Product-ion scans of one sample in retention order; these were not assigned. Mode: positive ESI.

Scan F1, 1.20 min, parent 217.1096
82.974 -> 10, 91.092 -> 5, 125.154 -> 31, 130.067 -> 26, 133.110 -> 14, 149.014 -> 6, 155.102 -> 100, 173.117 -> 93, 199.167 -> 78

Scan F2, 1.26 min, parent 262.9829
95.093 -> 6, 105.135 -> 100, 109.086 -> 46, 110.101 -> 63, 123.020 -> 11, 147.033 -> 12, 162.169 -> 13, 175.185 -> 98, 205.086 -> 57, 215.202 -> 37, 216.774 -> 6, 247.162 -> 75

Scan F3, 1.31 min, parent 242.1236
140.083 -> 18, 156.195 -> 3, 214.124 -> 4, 225.202 -> 100

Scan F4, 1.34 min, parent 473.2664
151.167 -> 15, 209.180 -> 4, 293.003 -> 41, 323.185 -> 32, 327.076 -> 10, 355.057 -> 36, 358.076 -> 29, 381.211 -> 14, 387.845 -> 22, 391.042 -> 100, 392.164 -> 32, 411.901 -> 23, 413.143 -> 23, 414.166 -> 10, 415.114 -> 65, 441.302 -> 41, 454.669 -> 70, 455.800 -> 53

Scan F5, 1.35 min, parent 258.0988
96.896 -> 1, 123.048 -> 2, 150.953 -> 2, 150.964 -> 2, 163.098 -> 2, 173.108 -> 1, 184.195 -> 2, 258.097 -> 100

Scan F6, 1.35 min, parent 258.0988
108.236 -> 16, 141.200 -> 4, 142.252 -> 30, 173.115 -> 19, 224.203 -> 14, 241.202 -> 100

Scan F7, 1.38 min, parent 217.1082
110.980 -> 3, 155.039 -> 100, 157.180 -> 6, 157.850 -> 6, 173.153 -> 92, 199.157 -> 99

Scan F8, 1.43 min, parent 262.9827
105.135 -> 36, 109.136 -> 6, 145.059 -> 22, 165.155 -> 4, 181.039 -> 10, 203.048 -> 38, 245.208 -> 100

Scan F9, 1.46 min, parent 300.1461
174.170 -> 6, 182.924 -> 6, 207.189 -> 6, 256.208 -> 12, 268.248 -> 100, 282.284 -> 45, 283.262 -> 43

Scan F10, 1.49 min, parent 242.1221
124.052 -> 23, 142.084 -> 9, 166.133 -> 13, 181.204 -> 52, 206.187 -> 40, 224.161 -> 100

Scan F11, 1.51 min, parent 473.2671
131.014 -> 19, 225.142 -> 14, 250.167 -> 20, 253.142 -> 13, 277.336 -> 12, 283.260 -> 18, 304.962 -> 14, 315.284 -> 18, 339.103 -> 15, 341.051 -> 42, 361.261 -> 25, 385.278 -> 17, 388.114 -> 17, 391.674 -> 21, 393.082 -> 43, 397.395 -> 66, 413.026 -> 23, 415.330 -> 42, 454.669 -> 100, 455.279 -> 15, 456.342 -> 20, 463.971 -> 48

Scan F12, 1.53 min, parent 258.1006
95.966 -> 2, 166.033 -> 2, 189.228 -> 2, 196.958 -> 1, 198.052 -> 2, 233.789 -> 2, 258.097 -> 100

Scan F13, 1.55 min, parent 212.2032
100.091 -> 5, 122.975 -> 96, 124.078 -> 32, 138.100 -> 33, 142.188 -> 26, 152.173 -> 46, 153.170 -> 50, 178.088 -> 48, 179.208 -> 100, 194.150 -> 72, 195.122 -> 20

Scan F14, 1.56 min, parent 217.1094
111.147 -> 17, 155.131 -> 58, 158.107 -> 18, 173.080 -> 49, 199.131 -> 100

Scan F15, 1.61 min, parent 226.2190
135.136 -> 25, 141.181 -> 8, 150.174 -> 34, 151.142 -> 5, 152.144 -> 13, 155.183 -> 5, 166.217 -> 53, 167.053 -> 33, 193.029 -> 29, 198.111 -> 19, 208.175 -> 100, 209.145 -> 10, 217.254 -> 37

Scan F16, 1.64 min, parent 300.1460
158.062 -> 4, 227.279 -> 18, 247.175 -> 5, 258.254 -> 5, 268.333 -> 100, 283.261 -> 57

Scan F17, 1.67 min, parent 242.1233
80.946 -> 79, 155.101 -> 61, 181.981 -> 100, 183.105 -> 26, 185.184 -> 40, 200.968 -> 84, 214.249 -> 19

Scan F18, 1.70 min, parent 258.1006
107.146 -> 1, 130.164 -> 2, 164.849 -> 2, 167.092 -> 2, 203.112 -> 2, 232.943 -> 2, 258.097 -> 100

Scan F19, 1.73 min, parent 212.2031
58.053 -> 18, 125.093 -> 17, 127.115 -> 38, 136.061 -> 39, 152.187 -> 18, 178.015 -> 47, 179.221 -> 6, 180.153 -> 26, 185.209 -> 5, 194.164 -> 100

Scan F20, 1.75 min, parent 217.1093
83.071 -> 15, 85.070 -> 8, 109.105 -> 4, 143.137 -> 10, 155.090 -> 49, 157.041 -> 10, 171.993 -> 9, 173.102 -> 100, 199.185 -> 96

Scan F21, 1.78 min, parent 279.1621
95.051 -> 4, 128.949 -> 8, 141.138 -> 9, 145.170 -> 5, 149.170 -> 10, 167.175 -> 10, 193.155 -> 5, 197.090 -> 4, 203.045 -> 18, 204.209 -> 3, 205.191 -> 100, 220.951 -> 19, 225.157 -> 8, 251.732 -> 4, 261.253 -> 45, 262.215 -> 10

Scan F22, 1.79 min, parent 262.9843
105.082 -> 15, 144.165 -> 20, 147.027 -> 7, 181.048 -> 21, 221.022 -> 5, 244.255 -> 11, 245.305 -> 100

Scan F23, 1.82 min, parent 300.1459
99.112 -> 10, 105.996 -> 12, 111.019 -> 3, 150.177 -> 30, 183.072 -> 14, 184.170 -> 5, 225.236 -> 4, 226.967 -> 47, 240.168 -> 28, 241.018 -> 5, 256.159 -> 11, 273.326 -> 6, 282.320 -> 88, 283.260 -> 100

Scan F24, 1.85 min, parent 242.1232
80.891 -> 30, 142.145 -> 6, 182.212 -> 14, 184.180 -> 76, 224.252 -> 100

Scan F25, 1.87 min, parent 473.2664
220.912 -> 27, 260.160 -> 49, 285.171 -> 35, 303.177 -> 48, 320.276 -> 18, 323.136 -> 11, 355.406 -> 54, 368.844 -> 17, 384.342 -> 28, 388.133 -> 52, 389.003 -> 50, 390.999 -> 59, 397.321 -> 8, 405.092 -> 18, 411.171 -> 42, 413.128 -> 13, 415.283 -> 100, 426.979 -> 16, 427.737 -> 51, 435.237 -> 9, 438.435 -> 19, 442.404 -> 25

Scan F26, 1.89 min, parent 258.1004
164.864 -> 2, 191.203 -> 2, 229.829 -> 2, 258.097 -> 100

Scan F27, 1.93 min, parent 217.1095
106.978 -> 12, 128.171 -> 6, 155.091 -> 73, 161.160 -> 8, 173.114 -> 82, 199.197 -> 100, 200.175 -> 6

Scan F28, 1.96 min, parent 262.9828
105.041 -> 100, 123.140 -> 26, 180.991 -> 27, 203.215 -> 55, 207.173 -> 5, 227.265 -> 5, 244.271 -> 13

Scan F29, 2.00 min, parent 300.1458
95.131 -> 13, 111.072 -> 3, 136.093 -> 8, 163.139 -> 3, 255.824 -> 9, 264.121 -> 5, 266.219 -> 16, 282.246 -> 100

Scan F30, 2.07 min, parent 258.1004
99.954 -> 2, 144.866 -> 2, 160.126 -> 2, 183.227 -> 2, 201.062 -> 2, 210.895 -> 2, 212.045 -> 2, 258.097 -> 100

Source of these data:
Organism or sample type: Homo sapiens
Acquired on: LTQ Orbitrap Velos
Strain: HEK293T
Treatment: viral protein NSP12 plasmid
Material: cells
Time: 48 h
Title: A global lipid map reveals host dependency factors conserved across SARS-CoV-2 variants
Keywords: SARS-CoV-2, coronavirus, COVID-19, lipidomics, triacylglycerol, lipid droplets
